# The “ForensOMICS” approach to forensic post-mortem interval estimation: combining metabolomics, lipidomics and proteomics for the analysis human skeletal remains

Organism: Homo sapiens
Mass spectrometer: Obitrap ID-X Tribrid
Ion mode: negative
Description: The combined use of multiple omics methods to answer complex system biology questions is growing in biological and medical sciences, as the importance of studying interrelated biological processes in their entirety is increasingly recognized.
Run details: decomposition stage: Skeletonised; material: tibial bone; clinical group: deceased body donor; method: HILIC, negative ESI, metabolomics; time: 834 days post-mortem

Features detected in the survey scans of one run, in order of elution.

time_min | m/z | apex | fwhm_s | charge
5.44 | 640.838 | 4.1e4 | 24 | -
5.44 | 690.454 | 2.6e4 | 6 | -
5.44 | 736.534 | 2.5e4 | 7 | -
5.44 | 614.435 | 2.4e4 | 10 | -
5.45 | 885.594 | 6.2e4 | 11 | 1
5.45 | 813.534 | 5.7e4 | 6 | -
5.46 | 1192.769 | 5.0e4 | 6 | 1
5.46 | 915.597 | 2.5e4 | 5 | 1
5.47 | 1129.668 | 5.7e4 | 7 | 1
5.47 | 1139.697 | 4.9e4 | 7 | 1
5.48 | 561.453 | 6.9e4 | 6 | 1
5.48 | 613.441 | 2.6e4 | 12 | -
5.50 | 670.443 | 6.4e4 | 4 | -
5.50 | 751.556 | 4.6e4 | 7 | 1
5.50 | 531.440 | 3.3e4 | 7 | 1
5.50 | 697.462 | 2.9e4 | 4 | 1
5.51 | 479.372 | 9.7e4 | 6 | 1
5.51 | 741.528 | 3.2e4 | 4 | -
5.52 | 658.506 | 4.9e4 | 7 | 1
5.52 | 467.445 | 4.2e4 | 6 | 1
5.52 | 446.375 | 4.0e4 | 5 | 1
5.52 | 614.497 | 2.5e4 | 5 | -
5.53 | 932.582 | 4.4e4 | 7 | -
5.54 | 579.497 | 4.1e4 | 7 | -
5.55 | 807.574 | 8.0e4 | 8 | -
5.57 | 931.579 | 5.2e4 | 8 | -
5.58 | 660.459 | 1.2e5 | 11 | 1
5.58 | 841.577 | 3.3e4 | 7 | -
5.58 | 1107.681 | 3.1e4 | 7 | 1
5.58 | 834.594 | 2.7e4 | 8 | -
5.60 | 1093.669 | 2.9e4 | 9 | -
5.61 | 1095.677 | 5.1e4 | 5 | 1
5.61 | 1094.669 | 3.3e4 | 4 | -
5.61 | 1067.632 | 3.0e4 | 8 | 1
5.61 | 605.440 | 2.5e4 | 9 | 1
5.63 | 1077.660 | 1.2e5 | 7 | 1
5.64 | 756.524 | 1.0e5 | 6 | 1
5.64 | 853.511 | 5.6e4 | 6 | 1
5.65 | 739.534 | 6.7e4 | 7 | 1
5.65 | 526.446 | 5.5e4 | 6 | 1
5.65 | 807.521 | 4.3e4 | 7 | 1
5.65 | 405.326 | 2.7e4 | 6 | -
5.66 | 667.469 | 5.1e4 | 6 | 1
5.66 | 1079.665 | 3.3e4 | 6 | -
5.66 | 516.417 | 3.0e4 | 7 | -
5.66 | 543.463 | 2.8e4 | 7 | -
5.67 | 584.498 | 1.2e5 | 6 | 1
5.67 | 557.480 | 7.3e4 | 6 | 1
5.67 | 553.493 | 6.2e4 | 6 | 1
5.67 | 570.483 | 5.2e4 | 5 | 1
5.67 | 543.436 | 3.5e4 | 6 | -
5.67 | 553.329 | 2.9e4 | 27 | -
5.68 | 605.334 | 5.7e4 | 57 | -
5.69 | 656.469 | 3.3e4 | 6 | -
5.70 | 702.459 | 6.0e4 | 6 | 1
5.70 | 542.476 | 3.7e4 | 5 | -
5.70 | 685.340 | 2.6e4 | 16 | -
5.71 | 605.472 | 8.1e4 | 6 | 1
5.71 | 754.461 | 5.9e4 | 6 | 1
5.71 | 822.448 | 2.6e4 | 9 | -
5.71 | 564.534 | 3.7e4 | 7 | 1
5.71 | 624.865 | 3.0e4 | 30 | -
5.71 | 792.795 | 2.6e4 | 30 | -
5.72 | 724.870 | 3.2e4 | 15 | -
5.72 | 721.548 | 2.7e4 | 6 | -
5.74 | 535.435 | 9.6e4 | 6 | 1
5.74 | 755.543 | 8.3e4 | 8 | 1
5.74 | 489.429 | 6.2e4 | 6 | 1
5.74 | 513.429 | 4.1e4 | 7 | 1
5.74 | 879.549 | 4.1e4 | 8 | 1
5.75 | 409.309 | 1.2e5 | 5 | 1
5.75 | 760.555 | 7.7e4 | 5 | 1
5.75 | 412.121 | 7.0e4 | 49 | 1
5.75 | 542.432 | 3.7e4 | 8 | -
5.75 | 552.424 | 3.1e4 | 6 | -
5.75 | 525.406 | 2.6e4 | 6 | -
5.75 | 779.587 | 2.4e4 | 3 | -
5.76 | 666.438 | 3.0e4 | 4 | -
5.77 | 552.461 | 7.5e4 | 6 | -
5.77 | 569.451 | 4.4e4 | 6 | 1
5.78 | 1141.667 | 3.2e4 | 5 | 1
5.78 | 1151.696 | 2.5e4 | 5 | -
5.80 | 553.464 | 2.6e4 | 6 | -
5.83 | 646.477 | 5.4e4 | 8 | 1
5.84 | 731.329 | 3.9e4 | 19 | -
5.85 | 561.302 | 3.6e4 | 13 | -
5.85 | 835.530 | 3.0e4 | 6 | -
5.85 | 798.424 | 2.8e4 | 17 | -
5.85 | 845.414 | 2.6e4 | 52 | -
5.85 | 755.351 | 2.4e4 | 32 | -
5.86 | 1108.686 | 5.3e4 | 8 | 1
5.86 | 751.533 | 4.8e4 | 6 | 1
5.86 | 1117.711 | 2.8e4 | 10 | 1
5.86 | 534.282 | 2.8e4 | 51 | -
5.88 | 850.578 | 3.3e4 | 6 | 1
5.89 | 1107.683 | 5.7e4 | 8 | -
5.89 | 655.524 | 5.5e4 | 5 | 1
5.89 | 801.534 | 3.9e4 | 5 | 1
5.89 | 456.342 | 2.5e4 | 8 | -
5.89 | 673.519 | 2.5e4 | 4 | -
